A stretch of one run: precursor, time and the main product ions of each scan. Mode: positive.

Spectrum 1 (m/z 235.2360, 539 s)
119.022:3 121.016:8 131.073:12 135.059:8 141.084:3 149.154:8 158.079:5 159.051:23 160.109:8 163.082:20 165.046:7 173.094:25 175.040:9 176.040:21 177.048:5 189.056:100 191.069:52 191.994:4 193.024:24 207.099:5 217.035:68 220.061:8

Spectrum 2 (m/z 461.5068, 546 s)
189.049:6 207.065:8 285.164:7 299.120:5 383.240:6 425.287:28 426.222:9 443.272:100 444.281:24 445.200:4

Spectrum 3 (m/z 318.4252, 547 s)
252.227:5 264.231:6 265.183:6 282.268:69 283.265:11 295.025:4 300.270:100 301.240:16

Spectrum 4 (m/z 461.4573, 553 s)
207.021:8 229.047:7 256.081:9 257.073:7 285.080:5 301.111:3 383.252:6 398.098:6 399.169:13 415.138:4 423.316:3 424.280:8 425.325:35 426.298:14 441.271:14 442.260:56 443.252:100 444.327:30 445.232:50

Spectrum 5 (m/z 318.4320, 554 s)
106.073:4 252.264:3 265.257:7 270.218:6 282.230:60 283.338:5 295.009:7 298.240:7 299.170:5 300.299:100 301.216:12

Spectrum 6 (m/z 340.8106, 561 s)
107.053:7 155.155:100 156.108:9 167.959:4 170.209:3 180.022:4 186.164:92 189.195:4 200.145:25 223.178:7 226.973:5 227.261:7 231.178:4 232.084:8 239.147:7 242.236:7 246.991:5 265.274:7 279.116:11 310.326:4 317.092:8 317.864:5 318.812:5 321.164:19 322.133:13 323.115:5 323.303:10 337.335:4

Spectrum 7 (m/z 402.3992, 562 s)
128.073:25 146.092:100 147.052:5 282.285:11 283.221:4 300.231:17 336.232:3 366.334:11 367.363:4 384.278:30 385.297:7

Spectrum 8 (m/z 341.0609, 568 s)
155.156:100 156.160:12 186.208:91

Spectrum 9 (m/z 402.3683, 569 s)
128.017:16 133.090:13 146.110:100 147.125:11 155.116:8 165.077:8 221.111:9 235.094:8 253.209:9 256.080:15 272.991:9 283.319:12 300.240:20 324.230:9 330.250:10 342.298:23 366.278:10 367.347:14 379.987:8 381.985:10 383.158:23 384.240:42 384.754:16 385.233:30 397.858:8 398.934:9 400.012:9 400.689:32

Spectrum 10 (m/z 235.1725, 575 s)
121.059:7 131.061:11 135.035:11 137.022:5 149.088:4 158.045:4 159.092:15 160.074:14 163.079:7 165.010:12 173.071:26 176.164:8 189.078:100 191.105:55 193.063:46 205.029:6 215.022:4 217.068:80 220.088:4

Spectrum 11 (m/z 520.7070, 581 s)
184.031:100 185.035:10 463.147:5 479.043:4 502.304:97 503.238:20 504.283:3 506.998:35

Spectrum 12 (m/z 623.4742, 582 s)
277.991:10 295.101:20 325.023:6 351.008:9 368.098:10 369.152:55 370.059:11 423.145:100 424.187:27 441.106:22 477.158:68 478.169:11 478.304:5 484.459:6 495.261:52 496.198:12 497.053:5 523.024:6 551.191:56 552.147:23 565.075:7 569.265:45 570.148:23 576.957:10 579.303:5 605.186:12 605.679:7 606.265:6

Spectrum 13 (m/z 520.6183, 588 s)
184.037:27 502.273:100 503.265:26 504.304:3 507.001:4

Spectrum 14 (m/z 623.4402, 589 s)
294.959:29 349.126:45 369.104:42 419.182:25 423.201:98 424.270:45 441.234:23 456.380:27 483.302:27 484.182:25 495.152:25 495.298:25 522.047:47 523.070:49 524.041:22 527.180:23 551.121:100 552.219:26 565.084:53 569.147:82 570.308:22 576.169:26 577.106:51 578.183:31 592.215:40 593.329:32 604.485:50 607.339:37

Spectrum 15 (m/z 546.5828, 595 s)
198.137:19 212.072:26 227.109:10 229.117:15 247.061:25 251.047:10 265.058:10 272.189:16 290.144:93 291.055:24 377.116:10 392.059:14 411.234:11 445.191:11 446.167:10 448.182:11 484.372:16 485.362:19 501.235:14 510.288:21 511.011:20 511.277:12 527.354:81 527.865:12 528.179:100 528.403:75 529.248:61 530.267:35

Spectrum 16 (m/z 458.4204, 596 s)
184.140:18 202.113:100 203.137:11 282.152:4 300.247:5 317.157:10 369.163:3 393.161:3 396.322:3 426.319:3 439.276:21 440.364:46 441.363:13

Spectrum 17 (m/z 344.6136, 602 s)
102.141:52 103.043:7 120.138:100 121.125:6 272.115:4 300.314:86 301.287:29

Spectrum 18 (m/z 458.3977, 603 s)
189.039:12 202.119:91 203.153:13 243.165:13 287.093:16 313.177:17 338.302:16 350.167:11 367.023:13 382.254:12 393.180:12 396.293:12 401.197:14 403.314:13 409.257:19 411.273:19 413.207:10 421.269:35 422.270:16 423.205:15 424.281:17 425.239:16 426.281:16 427.308:20 439.299:79 440.329:87 441.265:100 442.278:31

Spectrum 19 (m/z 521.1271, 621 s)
184.028:16 417.294:24 418.249:9 433.258:100 434.247:24 435.282:4 461.239:13 504.328:12

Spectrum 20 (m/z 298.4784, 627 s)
120.052:13 126.835:16 127.118:38 150.962:75 151.125:11 158.927:19 176.022:43 181.116:12 183.147:66 197.115:8 199.084:26 204.928:40 212.020:8 226.209:23 229.053:78 231.022:40 237.116:15 238.053:9 241.147:24 245.210:27 250.022:22 251.115:19 254.147:38 261.116:37 271.139:18 278.230:100 279.202:72 281.094:28

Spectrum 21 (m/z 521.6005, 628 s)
184.056:29 417.238:4 433.283:20 434.368:3 449.185:9 450.236:3 483.244:3 501.248:19 502.304:10 504.296:100 505.355:20 507.022:8

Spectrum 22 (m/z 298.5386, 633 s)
151.116:13 158.132:19 169.053:7 183.084:10 205.021:5 207.084:4 219.079:9 237.209:10 241.146:6 245.147:7 261.256:25 262.115:7 263.093:20 273.928:7 279.050:58 279.257:100 280.036:20 280.268:6 281.193:37 281.991:6

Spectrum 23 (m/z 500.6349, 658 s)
236.145:10 481.412:13 482.385:100 483.331:31 484.394:7 485.291:7

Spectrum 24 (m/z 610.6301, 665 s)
480.349:46 481.338:17 482.391:3 498.347:100 499.311:29 500.352:3

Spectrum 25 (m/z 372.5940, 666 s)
107.148:14 120.065:58 126.921:17 128.939:26 201.241:12 248.254:13 249.169:21 258.962:43 268.032:40 268.297:25 282.153:28 283.199:14 283.834:27 289.153:33 296.240:20 325.182:17 326.356:24 328.280:44 329.341:19 343.182:12 353.183:100 353.417:38 354.216:65 354.406:24 354.987:23 356.070:16 357.052:15 358.257:21

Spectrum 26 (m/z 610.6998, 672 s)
480.329:34 481.402:12 482.333:5 483.364:7 498.362:100 499.354:26 500.328:6

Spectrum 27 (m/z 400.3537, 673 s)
144.126:100 145.179:9 265.141:3 266.161:4 282.308:18 283.235:9 300.273:55 301.371:10 353.179:6 382.269:17 383.334:8

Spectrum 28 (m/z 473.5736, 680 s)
220.977:38 305.053:29 315.148:21 319.147:17 334.084:17 335.022:23 335.269:19 338.335:22 356.023:17 369.866:22 373.147:22 376.179:42 395.460:22 400.369:17 412.495:18 427.060:49 427.231:16 431.334:26 439.183:28 441.364:22 443.361:76 445.245:21 454.312:27 455.187:64 457.289:25 463.678:16 464.176:100 464.799:86

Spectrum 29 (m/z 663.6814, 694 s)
218.098:16 336.188:54 354.077:9 449.227:31 450.203:12 462.184:8 463.366:6 481.208:63 482.045:7 497.690:7 515.272:8 534.223:9 536.710:10 543.355:14 549.233:100 550.246:20 551.225:13 557.305:9 589.360:7 601.404:6 603.285:7 608.398:8 619.373:26 627.333:13 634.345:6 644.263:8 645.276:15 651.741:8

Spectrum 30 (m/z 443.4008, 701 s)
133.038:12 177.090:7 227.041:10 232.053:7 242.871:7 254.066:29 279.173:19 283.236:12 297.303:12 298.241:7 301.190:19 311.238:11 325.379:9 327.116:7 345.678:11 350.272:7 351.124:100 351.692:35 389.148:6 400.147:6 407.240:7 409.228:8 411.169:10 414.334:7 424.243:12 425.217:61 426.317:34 437.222:20

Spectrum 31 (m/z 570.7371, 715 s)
221.108:4 270.853:4 271.199:5 315.195:4 327.193:3 371.183:16 372.166:4 552.660:4 553.319:100 554.302:38

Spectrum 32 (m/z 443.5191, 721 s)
147.991:18 150.084:24 188.959:10 216.053:21 222.053:64 261.146:12 267.064:79 283.209:17 290.959:14 301.240:32 304.176:8 319.203:100 324.057:50 337.054:45 349.178:43 361.272:28 371.271:17 393.271:20 396.179:72 399.419:71 400.246:17 402.934:28 410.178:49 414.271:8 415.272:61 424.303:10 425.295:34 441.365:12

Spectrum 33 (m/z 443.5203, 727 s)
186.144:21 187.105:11 232.123:13 233.046:13 251.084:9 253.053:8 255.115:12 272.054:9 285.129:10 301.120:8 313.095:11 319.157:14 360.684:12 377.273:9 396.241:10 397.254:13 401.429:14 407.190:11 408.283:15 409.219:26 410.022:8 411.219:10 422.292:10 423.309:64 424.324:32 425.258:100 426.354:15 427.289:96

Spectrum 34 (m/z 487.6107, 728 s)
163.084:50 232.006:39 265.111:28 328.317:28 344.374:46 356.005:37 379.053:37 413.100:30 422.928:34 426.349:100 426.661:28 427.282:28 429.152:60 441.029:29 442.470:33 444.117:43 446.292:34 460.335:42 463.451:33 465.364:32 467.289:30 468.324:75 469.168:81 469.397:37 470.371:99 471.315:67 478.051:34 485.375:52

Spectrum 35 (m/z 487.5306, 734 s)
176.874:15 207.068:16 210.990:16 216.242:15 217.959:17 251.236:16 278.147:17 295.116:32 329.171:15 338.249:21 345.425:21 361.107:17 367.337:100 389.230:15 401.284:18 409.253:22 413.241:19 424.332:17 425.229:18 426.317:64 429.300:19 445.139:17 446.247:23 447.040:17 468.437:64 468.991:25 469.348:41 470.310:37

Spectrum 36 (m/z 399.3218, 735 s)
190.084:14 197.089:18 252.125:14 271.069:20 272.131:31 285.166:22 295.170:19 296.212:19 309.049:26 310.236:14 311.142:15 312.278:16 313.198:48 316.102:16 323.178:14 327.217:31 328.273:13 337.147:12 345.306:14 354.103:14 361.179:21 363.165:15 370.084:12 377.012:14 379.257:100 380.274:26 381.190:41 381.454:14

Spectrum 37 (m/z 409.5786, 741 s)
123.111:5 169.109:3 173.168:4 175.082:4 199.088:10 209.159:4 211.132:73 212.149:11 213.110:8 215.101:6 225.094:5 226.198:4 235.163:4 237.133:6 241.133:5 251.147:14 252.138:4 253.186:3 265.199:4 267.132:11 269.152:100 270.153:20 281.233:7 285.122:10 307.133:4 321.151:6 391.259:30 392.226:5

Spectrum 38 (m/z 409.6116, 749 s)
173.103:8 197.133:6 199.044:8 211.130:63 212.116:11 215.135:20 225.147:9 239.148:6 245.110:6 251.090:10 253.153:10 265.176:10 267.141:23 268.170:6 269.141:100 270.147:19 281.219:6 283.153:11 284.117:8 285.141:15 286.123:8 307.182:8 321.213:12 365.253:6 390.298:11 391.241:67 392.253:14 393.220:10

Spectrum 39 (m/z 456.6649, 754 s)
200.177:100 201.165:13 282.256:15 283.340:4 300.242:30 301.278:7 438.458:10 439.397:5

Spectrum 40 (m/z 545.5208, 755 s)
260.147:12 264.158:35 268.866:13 276.148:19 309.023:13 385.023:22 401.272:16 412.259:40 417.163:23 419.249:17 429.296:21 432.457:22 433.189:24 437.303:14 464.241:13 472.264:26 484.210:18 487.365:18 501.203:15 503.118:13 509.521:14 510.272:16 519.741:21 526.413:100 526.873:14 527.343:45 528.304:38 529.334:61

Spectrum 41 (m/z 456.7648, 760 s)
144.084:4 159.027:4 171.052:4 200.193:100 201.186:12 245.059:8 247.115:5 247.991:4 251.071:5 282.322:11 283.145:4 297.152:7 300.235:18 301.225:5 311.156:5 315.133:12 376.101:5 393.360:12 394.334:5 409.291:5 414.492:4 420.383:6 421.290:20 422.324:8 437.287:16 438.242:13 439.300:32 440.456:8

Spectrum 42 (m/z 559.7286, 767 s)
251.022:39 269.147:38 281.272:51 349.155:72 359.130:53 359.709:36 383.123:54 388.334:38 427.337:58 428.227:33 447.179:40 463.240:46 489.366:36 503.709:42 515.296:56 517.217:57 521.397:33 529.289:100 530.303:34 532.929:56 539.457:63 540.127:91 540.343:40 540.537:56 543.055:65 549.116:67 550.272:41 555.257:56

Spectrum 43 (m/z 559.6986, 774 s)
177.990:54 218.959:56 239.147:66 311.246:51 333.241:63 338.211:62 347.185:64 391.366:77 406.085:100 427.303:59 436.497:69 445.205:92 482.178:55 488.397:73 489.303:96 493.288:57 498.928:55 501.370:54 509.003:53 512.742:63 517.975:82 526.616:59 531.272:71 540.652:52 541.522:76 542.335:81 543.088:55 543.308:65

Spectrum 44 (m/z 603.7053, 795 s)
437.126:3 483.387:100 484.339:33 485.310:9 500.441:4 523.287:30 524.401:7

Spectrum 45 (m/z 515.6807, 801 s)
177.045:13 229.176:10 256.256:46 257.216:51 283.262:27 284.265:59 311.195:21 312.293:23 318.227:16 354.114:11 387.196:11 395.307:100 396.166:17 435.292:28 436.280:13 455.253:15 469.289:26 470.304:15 496.300:26 497.273:34 498.165:18 499.201:10 507.192:17 510.147:13 511.178:24 511.432:12 512.176:12 513.292:33

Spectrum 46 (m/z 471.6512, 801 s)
188.052:100 212.970:37 214.181:28 271.272:36 305.084:31 343.710:46 345.123:47 361.208:24 377.276:57 392.116:47 393.290:31 399.366:50 401.086:29 415.388:46 423.866:26 425.296:60 427.398:32 428.297:33 429.461:24 441.334:30 451.344:61 452.325:95 453.183:30 454.283:40 455.251:33 455.442:24 456.836:40 467.160:46

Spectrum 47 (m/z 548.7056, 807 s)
175.150:3 262.220:4 274.232:3 282.289:23 283.186:4 290.240:4 292.234:100 293.211:11 300.265:46 301.242:5 318.280:14 319.240:5 356.277:16 398.335:10 399.341:4 530.408:25 531.348:7

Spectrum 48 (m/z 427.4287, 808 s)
197.058:11 201.048:11 213.121:8 225.067:9 229.146:8 235.090:9 267.118:10 283.147:14 284.123:14 285.184:27 301.113:26 303.138:19 309.223:35 311.247:9 312.198:14 313.254:8 367.236:14 369.216:11 381.245:16 382.330:15 384.335:8 389.275:9 391.338:11 397.214:11 407.234:73 408.309:44 409.297:100 410.253:27

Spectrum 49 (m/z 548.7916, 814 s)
174.147:5 282.273:22 290.192:7 292.246:100 293.287:24 294.266:10 300.297:54 301.136:8 318.336:17 343.121:6 353.328:7 356.295:17 398.412:20 399.257:6 399.467:7 405.208:6 419.321:22 421.311:30 425.190:6 433.303:10 447.296:7 465.161:13 475.250:6 487.223:10 530.313:32 530.503:6 531.353:26 533.160:34

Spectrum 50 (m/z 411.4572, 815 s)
175.178:25 215.186:30 229.110:39 241.115:27 245.064:20 267.182:76 269.190:61 270.149:30 277.169:24 283.159:22 284.139:22 285.156:73 286.236:22 287.123:67 291.171:41 305.096:27 309.179:30 315.204:35 323.209:38 327.222:39 329.165:30 341.194:80 342.268:57 353.290:43 375.234:67 393.260:100 394.257:36 395.159:22

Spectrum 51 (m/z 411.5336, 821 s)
163.071:14 173.080:33 191.115:13 199.113:14 213.092:19 227.120:14 228.174:17 245.090:12 252.120:13 267.142:31 269.165:74 283.231:14 285.135:43 286.021:13 287.108:68 309.173:15 313.172:15 315.181:13 323.202:22 327.174:18 341.201:14 342.233:12 353.239:96 354.288:33 375.282:14 392.254:38 393.294:100 394.300:35

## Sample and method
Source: Fungi
Instrument: amaZon X
Preparation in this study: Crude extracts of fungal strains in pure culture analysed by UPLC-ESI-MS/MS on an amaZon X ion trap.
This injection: material: crude extract of pure fungal culture; method: UPLC-ESI-MS/MS, amaZon X; setting: root endosphere isolate
Data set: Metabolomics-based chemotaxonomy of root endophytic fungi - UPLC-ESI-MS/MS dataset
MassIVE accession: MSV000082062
